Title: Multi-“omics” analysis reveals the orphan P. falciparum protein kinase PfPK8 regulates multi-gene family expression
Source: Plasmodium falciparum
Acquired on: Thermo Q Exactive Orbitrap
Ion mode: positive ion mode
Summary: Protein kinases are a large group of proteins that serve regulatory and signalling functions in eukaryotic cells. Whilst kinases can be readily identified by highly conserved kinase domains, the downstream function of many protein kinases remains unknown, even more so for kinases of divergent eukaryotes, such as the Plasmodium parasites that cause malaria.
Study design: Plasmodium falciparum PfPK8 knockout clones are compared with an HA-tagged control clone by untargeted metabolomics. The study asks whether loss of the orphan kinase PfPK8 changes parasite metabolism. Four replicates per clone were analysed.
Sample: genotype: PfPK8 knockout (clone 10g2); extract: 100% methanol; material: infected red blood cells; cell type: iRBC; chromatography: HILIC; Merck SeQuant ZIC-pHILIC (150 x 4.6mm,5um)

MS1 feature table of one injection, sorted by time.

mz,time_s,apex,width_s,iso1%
342.129,770,1.2e5,9,-
274.092,771,4.0e5,10,-
292.103,771,1.9e5,9,-
265.085,771,1.9e5,12,-
137.079,771,1.6e5,12,-
351.250,771,1.6e5,14,-
493.213,771,1.3e5,6,-
272.197,771,1.2e5,11,-
182.098,771,5.1e5,7,-
177.127,771,5.0e5,208,-
182.059,771,3.1e5,8,-
189.123,771,2.9e5,13,-
147.065,771,2.6e5,9,-
172.133,771,2.0e5,18,-
129.055,771,2.0e5,9,-
204.098,771,1.7e5,12,-
161.081,771,1.7e5,17,-
178.107,771,1.6e5,8,-
241.155,771,1.5e5,26,-
101.060,771,1.4e5,17,-
110.071,771,1.4e5,11,-
164.092,771,1.3e5,9,-
348.756,771,1.3e5,14,-
113.060,771,1.2e5,8,-
119.086,771,1.2e5,9,-
768.550,772,1.3e5,21,-
220.037,773,7.5e5,12,-
364.158,773,4.1e5,10,11
400.133,773,4.1e5,10,15
385.137,773,3.2e5,9,-
559.225,773,3.1e5,8,-
194.118,773,2.7e5,82,-
375.244,773,2.4e5,10,-
416.106,773,1.9e5,9,-
314.085,773,1.5e5,10,-
349.117,774,6.5e5,23,14
182.064,774,5.9e5,11,-
182.102,774,3.0e5,9,-
212.074,774,2.6e5,18,-
453.276,774,1.8e5,10,-
277.731,774,1.4e5,25,-
123.044,775,5.2e5,14,-
473.175,775,1.5e5,10,-
340.328,775,1.2e5,11,-
374.239,776,1.2e6,15,-
226.045,776,3.9e5,15,-
147.044,776,3.3e5,14,-
119.049,776,2.9e5,12,-
358.161,776,2.4e5,11,-
433.167,776,1.5e5,13,-
242.019,776,1.4e5,11,-
302.899,776,1.2e5,8,-
221.042,776,1.1e5,20,-
199.069,777,3.8e5,15,-
375.222,777,2.3e5,14,-
253.079,777,1.8e5,29,-
476.271,777,1.7e5,11,-
234.077,778,4.0e5,40,-
340.315,778,2.8e5,26,39
100.112,778,2.0e5,24,-
393.169,778,1.6e5,13,-
229.155,778,1.5e5,75,-
322.187,778,1.4e5,17,-
390.213,778,1.3e5,12,-
136.043,778,1.2e5,11,-
177.086,779,6.5e5,14,-
215.043,779,1.3e5,11,-
195.065,779,1.2e5,16,-
686.098,779,1.1e5,10,-
474.101,780,1.6e5,11,-
462.349,780,1.3e5,31,-
440.262,782,3.0e5,19,24
414.162,782,2.6e5,13,-
193.082,782,1.1e5,13,-
256.081,783,7.5e5,13,13
159.076,783,2.0e5,15,-
143.070,783,1.8e5,18,-
434.207,783,1.7e5,13,-
357.214,783,1.7e5,11,-
120.066,783,1.2e5,8,-
296.085,784,3.1e5,13,-
217.068,784,1.9e5,22,-
230.083,785,1.8e5,7,-
270.120,786,9.1e5,17,-
320.091,786,5.8e5,16,-
441.201,786,2.3e5,16,-
313.114,786,2.1e5,13,-
100.112,786,1.9e5,6,-
342.073,786,1.8e5,16,-
340.805,786,1.7e5,31,-
220.634,787,3.9e5,19,-
252.095,787,2.9e5,14,-
666.131,787,2.2e5,13,22
348.774,789,2.3e5,26,-
130.966,789,2.0e5,7,-
212.078,789,1.4e5,15,-
230.089,790,2.1e5,13,-
366.133,790,1.3e5,9,-
271.123,790,1.2e5,13,-
308.077,791,1.3e5,16,-
672.343,791,1.3e5,14,60
489.266,792,5.3e5,14,19
648.121,792,3.5e5,13,30
245.186,792,2.9e5,52,-
472.251,792,2.1e5,12,-
665.119,792,1.8e5,31,-
513.126,793,4.7e5,12,19
172.170,793,2.8e5,72,-
453.276,793,1.8e5,17,-
340.317,793,1.3e5,9,-
200.176,794,7.9e5,17,11
162.112,794,4.6e5,13,-
518.246,794,3.6e5,15,36
257.066,794,3.2e5,13,-
453.411,794,1.5e5,32,-
324.565,795,2.5e5,13,29
512.283,795,1.6e5,14,-
285.069,795,1.5e5,7,-
664.116,796,6.2e5,40,-
160.133,796,3.4e5,13,-
263.087,796,2.8e5,42,-
129.102,796,2.4e5,20,-
100.112,796,2.0e5,12,-
540.228,796,1.4e5,11,-
340.192,796,1.2e5,24,-
146.118,798,4.3e5,13,-
257.150,798,1.5e5,15,-
356.755,798,1.2e5,20,-
550.237,798,1.1e5,13,-
146.980,800,4.1e5,64,-
340.225,800,3.3e5,28,-
146.165,801,1.6e5,24,-
188.035,801,1.4e5,11,-
85.064,801,1.2e5,45,-
446.261,802,5.8e5,15,-
255.095,802,2.4e5,11,-
275.160,802,1.9e5,21,-
352.055,802,1.8e5,14,-
123.040,802,1.6e5,22,-
329.244,802,1.5e5,42,-
654.270,802,3.1e5,12,38
490.249,802,2.0e5,18,-
198.097,803,6.7e5,20,-
632.288,803,6.4e5,15,34
180.087,803,6.0e5,18,-
203.053,803,5.1e5,18,-
331.077,804,2.3e5,22,-
219.027,804,2.0e5,16,-
327.142,804,1.9e5,13,-
495.102,804,1.5e5,32,-
362.167,805,1.5e5,14,-
768.121,805,1.2e5,10,-
447.264,805,1.2e5,16,-
145.050,806,1.9e5,19,-
615.176,806,1.5e5,17,-
308.129,806,1.4e5,15,-
220.093,807,1.8e5,17,-
114.091,807,1.6e5,68,-
237.063,807,1.2e5,11,-
223.634,808,5.4e5,12,-
299.220,808,3.6e5,180,-
302.565,808,3.1e5,4,33
227.677,808,3.0e5,7,-
276.196,808,2.3e5,42,-
235.173,808,2.1e5,11,-
100.112,808,2.1e5,11,-
479.272,808,2.0e5,13,-
340.327,808,1.8e5,4,-
269.074,808,1.7e5,10,-
474.123,808,1.5e5,25,-
261.119,808,1.5e5,14,-
162.076,808,1.3e5,6,-
285.048,808,1.2e5,9,-
348.140,808,1.2e5,4,-
112.050,809,1.5e5,16,-
389.254,809,1.2e5,4,-
144.982,811,7.9e5,117,-
427.047,811,1.2e5,9,-
250.048,812,3.8e5,16,-
392.034,812,2.0e5,20,-
220.082,812,1.4e5,12,-
559.158,813,8.7e5,14,27
717.115,813,4.9e5,13,27
655.154,813,4.7e5,15,25
386.026,813,4.0e5,16,-
1042.197,813,3.4e5,9,-
97.029,813,2.6e5,14,-
677.134,813,2.1e5,17,-
87.016,813,1.6e5,12,-
265.180,813,1.5e5,42,-
1064.172,813,1.4e5,11,-
136.062,814,1.2e6,14,8
426.048,814,5.2e5,15,-
100.112,814,2.3e5,5,-
462.349,814,1.5e5,7,-
340.216,815,6.0e5,12,-
247.128,815,3.2e5,10,-
732.192,815,3.1e5,10,38
344.066,815,2.5e5,36,-
212.074,815,2.4e5,9,-
